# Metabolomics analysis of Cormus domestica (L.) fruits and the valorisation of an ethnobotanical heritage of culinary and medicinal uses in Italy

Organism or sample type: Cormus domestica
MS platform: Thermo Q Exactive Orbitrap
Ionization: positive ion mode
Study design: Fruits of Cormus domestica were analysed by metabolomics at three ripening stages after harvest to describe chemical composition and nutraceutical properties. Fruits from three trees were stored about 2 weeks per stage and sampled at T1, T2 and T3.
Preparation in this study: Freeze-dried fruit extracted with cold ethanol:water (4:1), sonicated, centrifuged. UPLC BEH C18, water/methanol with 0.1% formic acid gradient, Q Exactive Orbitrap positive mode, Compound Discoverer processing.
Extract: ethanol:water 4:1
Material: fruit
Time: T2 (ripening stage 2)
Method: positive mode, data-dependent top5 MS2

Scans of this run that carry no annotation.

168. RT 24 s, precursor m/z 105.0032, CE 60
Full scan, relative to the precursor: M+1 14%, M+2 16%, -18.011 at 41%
68.982 (46) / 86.993 (100) / 105.003 (95)

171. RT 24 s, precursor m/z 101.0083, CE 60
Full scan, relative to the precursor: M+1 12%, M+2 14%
68.982 (49) / 86.993 (100)

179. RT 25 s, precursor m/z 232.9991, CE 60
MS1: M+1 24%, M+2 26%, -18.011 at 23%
84.960 (9) / 86.993 (5) / 98.978 (11) / 116.988 (27)
126.973 (4) / 134.999 (55) / 144.983 (15) / 153.010 (17)
162.994 (81) / 172.978 (4) / 190.989 (44) / 200.973 (10)
218.984 (100)

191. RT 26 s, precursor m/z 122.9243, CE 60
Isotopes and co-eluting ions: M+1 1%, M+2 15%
63.001 (8) / 68.982 (39) / 86.993 (77) / 94.930 (100)
105.003 (86) / 122.925 (44)

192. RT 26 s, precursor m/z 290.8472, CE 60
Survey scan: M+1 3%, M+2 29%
122.925 (100)

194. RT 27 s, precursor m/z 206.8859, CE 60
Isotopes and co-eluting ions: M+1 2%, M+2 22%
122.925 (100)

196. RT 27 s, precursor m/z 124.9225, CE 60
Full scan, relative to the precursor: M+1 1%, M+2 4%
53.092 (47) / 54.472 (50) / 63.306 (43) / 67.196 (48)
75.639 (51) / 78.740 (55) / 91.459 (82) / 91.464 (63)
96.928 (100) / 101.854 (53) / 104.207 (59) / 117.681 (57)
120.327 (60)

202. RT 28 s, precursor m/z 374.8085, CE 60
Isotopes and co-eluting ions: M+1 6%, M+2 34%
50.000 (43) / 92.047 (53) / 212.852 (100) / 244.919 (76)

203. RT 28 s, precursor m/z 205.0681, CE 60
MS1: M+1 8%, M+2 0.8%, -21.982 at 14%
69.034 (2) / 69.045 (1) / 70.065 (1) / 71.068 (1)
81.033 (1) / 85.029 (1) / 97.029 (2) / 97.039 (1)
103.039 (1) / 114.055 (1) / 115.058 (1) / 159.085 (1)
205.069 (100)

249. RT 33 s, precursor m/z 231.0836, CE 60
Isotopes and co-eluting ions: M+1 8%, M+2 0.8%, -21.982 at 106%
55.018 (1) / 69.033 (1) / 70.065 (1) / 81.033 (1)
85.028 (1) / 95.049 (1) / 97.028 (1) / 98.984 (1)
153.055 (1) / 231.084 (100)

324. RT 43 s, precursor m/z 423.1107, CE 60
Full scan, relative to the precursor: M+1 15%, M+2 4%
56.965 (7) / 119.019 (7) / 145.035 (8) / 215.017 (30)
231.084 (100) / 317.109 (6)

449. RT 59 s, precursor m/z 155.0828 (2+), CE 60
55.054 (9) / 56.965 (88) / 62.002 (6) / 64.927 (5)
73.065 (18) / 74.020 (13) / 83.025 (70) / 89.025 (6)
92.031 (63) / 98.031 (6) / 101.036 (5) / 101.044 (16)
110.049 (100) / 110.551 (6) / 119.054 (94) / 119.556 (5)
128.059 (10) / 129.022 (10) / 147.033 (23) / 165.044 (11)

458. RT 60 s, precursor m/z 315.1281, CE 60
55.054 (5) / 80.945 (36) / 98.956 (15) / 116.966 (100)
142.982 (20) / 153.003 (6) / 156.998 (4) / 168.998 (10)
171.013 (41) / 225.060 (35) / 243.071 (10)

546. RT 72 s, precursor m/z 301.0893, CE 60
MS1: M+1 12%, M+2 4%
64.905 (1) / 91.054 (1) / 133.101 (1) / 139.036 (1)
165.816 (1) / 301.090 (100)

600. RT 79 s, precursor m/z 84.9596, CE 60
55.018 (52) / 56.965 (16) / 57.034 (100) / 84.960 (10)

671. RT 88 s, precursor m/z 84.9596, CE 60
55.018 (46) / 56.965 (18) / 57.034 (100) / 84.960 (10)

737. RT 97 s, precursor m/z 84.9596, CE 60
55.018 (47) / 56.965 (21) / 57.034 (100) / 84.960 (10)

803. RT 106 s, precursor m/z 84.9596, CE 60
55.018 (47) / 56.965 (30) / 57.034 (100) / 84.960 (18)

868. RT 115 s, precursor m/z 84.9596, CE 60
55.018 (50) / 56.965 (31) / 57.034 (100) / 84.960 (17)

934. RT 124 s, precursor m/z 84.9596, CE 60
55.018 (48) / 56.965 (34) / 57.034 (100) / 84.960 (16)

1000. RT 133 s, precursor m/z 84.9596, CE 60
55.018 (50) / 56.965 (29) / 57.034 (100) / 84.960 (16)

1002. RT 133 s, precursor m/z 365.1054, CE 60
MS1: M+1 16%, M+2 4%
54.178 (81) / 56.654 (70) / 57.115 (69) / 85.875 (88)
126.171 (82) / 177.250 (92) / 203.054 (100)

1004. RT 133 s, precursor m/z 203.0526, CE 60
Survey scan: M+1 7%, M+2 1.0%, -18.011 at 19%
117.980 (1) / 203.053 (100)

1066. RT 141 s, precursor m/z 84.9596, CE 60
55.018 (48) / 56.965 (34) / 57.034 (100) / 84.960 (20)

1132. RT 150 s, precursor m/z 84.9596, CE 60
55.018 (45) / 56.965 (37) / 57.034 (100) / 84.960 (21)

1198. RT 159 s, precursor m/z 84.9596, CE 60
55.018 (50) / 56.965 (49) / 57.034 (100) / 84.960 (30)

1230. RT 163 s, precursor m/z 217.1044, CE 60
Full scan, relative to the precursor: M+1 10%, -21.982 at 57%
55.018 (2) / 55.054 (1) / 56.965 (2) / 67.054 (1)
68.015 (1) / 69.033 (2) / 78.035 (1) / 81.034 (1)
83.049 (2) / 90.948 (1) / 91.054 (1) / 95.049 (2)
111.045 (1) / 116.972 (2) / 117.979 (2) / 128.013 (1)
128.063 (1) / 130.982 (2) / 135.044 (1) / 163.039 (3)
172.992 (1) / 173.007 (1) / 188.925 (2) / 202.964 (2)
203.020 (1) / 217.105 (100)

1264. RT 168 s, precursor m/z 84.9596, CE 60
55.018 (52) / 56.965 (36) / 57.034 (100) / 84.960 (21)

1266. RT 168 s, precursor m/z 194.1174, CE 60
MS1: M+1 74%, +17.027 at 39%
53.939 (5) / 58.065 (27) / 79.054 (9) / 91.054 (5)
95.049 (9) / 103.054 (5) / 105.045 (6) / 107.049 (93)
116.972 (7) / 117.980 (11) / 120.081 (6) / 135.044 (100)
148.112 (44) / 176.107 (13) / 194.118 (77)

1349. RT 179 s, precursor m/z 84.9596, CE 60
55.018 (48) / 56.965 (48) / 57.034 (100) / 84.960 (25)

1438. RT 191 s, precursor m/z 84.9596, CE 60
55.018 (54) / 56.965 (55) / 57.034 (100) / 84.960 (29)

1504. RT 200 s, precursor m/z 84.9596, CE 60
55.018 (48) / 56.965 (57) / 57.034 (100) / 67.054 (5)
84.960 (32)

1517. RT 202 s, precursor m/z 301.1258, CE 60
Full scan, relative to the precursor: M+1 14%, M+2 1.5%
75.281 (1) / 91.460 (3) / 179.987 (1) / 301.126 (100)

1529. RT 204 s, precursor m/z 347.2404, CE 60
185.115 (100)

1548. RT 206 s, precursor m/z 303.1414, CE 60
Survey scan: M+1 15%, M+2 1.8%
67.054 (1) / 69.034 (1) / 73.016 (1) / 79.054 (1)
84.960 (1) / 132.971 (1) / 142.823 (1) / 303.142 (100)

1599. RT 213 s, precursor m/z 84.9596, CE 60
55.018 (53) / 56.965 (54) / 57.034 (100) / 84.960 (31)

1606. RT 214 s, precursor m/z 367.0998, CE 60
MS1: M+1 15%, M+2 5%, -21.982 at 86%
56.908 (3) / 65.579 (3) / 71.134 (3) / 91.463 (5)
170.784 (4) / 262.061 (4) / 268.628 (5) / 305.461 (5)
367.100 (100)

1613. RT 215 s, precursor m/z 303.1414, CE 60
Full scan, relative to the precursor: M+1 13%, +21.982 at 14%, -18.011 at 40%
56.049 (8) / 56.965 (16) / 84.960 (9) / 96.918 (10)
105.070 (10) / 303.141 (100)

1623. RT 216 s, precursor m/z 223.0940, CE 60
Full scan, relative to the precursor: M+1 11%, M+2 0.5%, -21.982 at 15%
56.965 (6) / 69.033 (2) / 73.028 (4) / 79.054 (3)
81.033 (2) / 81.070 (1) / 84.960 (2) / 91.054 (2)
97.008 (2) / 134.095 (1) / 135.068 (2) / 149.024 (2)
178.985 (2) / 209.011 (3) / 223.094 (100)

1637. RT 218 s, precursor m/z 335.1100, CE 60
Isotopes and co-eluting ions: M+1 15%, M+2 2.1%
67.093 (2) / 84.972 (2) / 259.760 (3) / 335.110 (100)

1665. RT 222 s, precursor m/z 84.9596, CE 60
55.018 (47) / 56.965 (64) / 57.034 (100) / 84.960 (34)

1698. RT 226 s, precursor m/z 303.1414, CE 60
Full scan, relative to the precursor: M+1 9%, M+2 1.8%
56.965 (1) / 57.070 (1) / 79.054 (1) / 247.838 (1)
296.851 (1) / 303.142 (100)

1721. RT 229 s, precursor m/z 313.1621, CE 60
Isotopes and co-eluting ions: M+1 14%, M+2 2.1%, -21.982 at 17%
57.070 (1) / 61.994 (1) / 67.054 (1) / 83.086 (1)
84.095 (1) / 95.086 (1) / 149.834 (1) / 155.068 (1)
313.163 (100)

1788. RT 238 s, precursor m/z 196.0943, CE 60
55.935 (100) / 56.942 (12) / 71.929 (7) / 72.937 (18)
73.945 (8) / 74.953 (5) / 89.039 (10) / 89.940 (4)
90.042 (22) / 90.948 (29) / 91.956 (37) / 103.956 (5)
104.963 (5) / 105.935 (17) / 107.950 (6) / 108.958 (6)
118.037 (11) / 118.943 (12) / 119.951 (30) / 123.945 (16)
125.961 (5) / 136.048 (16) / 136.953 (10) / 146.032 (6)
149.961 (32) / 164.043 (37) / 167.972 (23) / 196.094 (17)

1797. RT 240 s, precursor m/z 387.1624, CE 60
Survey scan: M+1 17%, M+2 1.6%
91.054 (1) / 143.110 (1) / 195.909 (1) / 225.109 (1)
387.163 (100)

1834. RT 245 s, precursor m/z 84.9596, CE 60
55.018 (49) / 56.965 (63) / 57.034 (100) / 84.960 (33)

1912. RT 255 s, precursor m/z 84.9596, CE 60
55.018 (51) / 56.965 (69) / 57.034 (100) / 84.960 (36)

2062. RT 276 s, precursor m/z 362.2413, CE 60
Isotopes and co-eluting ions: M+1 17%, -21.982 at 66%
81.931 (1) / 91.054 (1) / 123.044 (1) / 186.900 (1)
195.920 (1) / 236.782 (1) / 294.006 (1) / 304.914 (1)
362.242 (100)

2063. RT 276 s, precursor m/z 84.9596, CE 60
55.018 (44) / 56.965 (100) / 57.034 (90) / 67.054 (6)
84.960 (55)

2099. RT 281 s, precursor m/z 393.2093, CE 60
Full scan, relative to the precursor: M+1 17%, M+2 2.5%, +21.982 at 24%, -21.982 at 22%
98.302 (2) / 393.210 (100)

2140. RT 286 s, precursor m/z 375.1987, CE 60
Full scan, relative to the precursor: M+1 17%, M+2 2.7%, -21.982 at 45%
93.799 (1) / 375.200 (100)
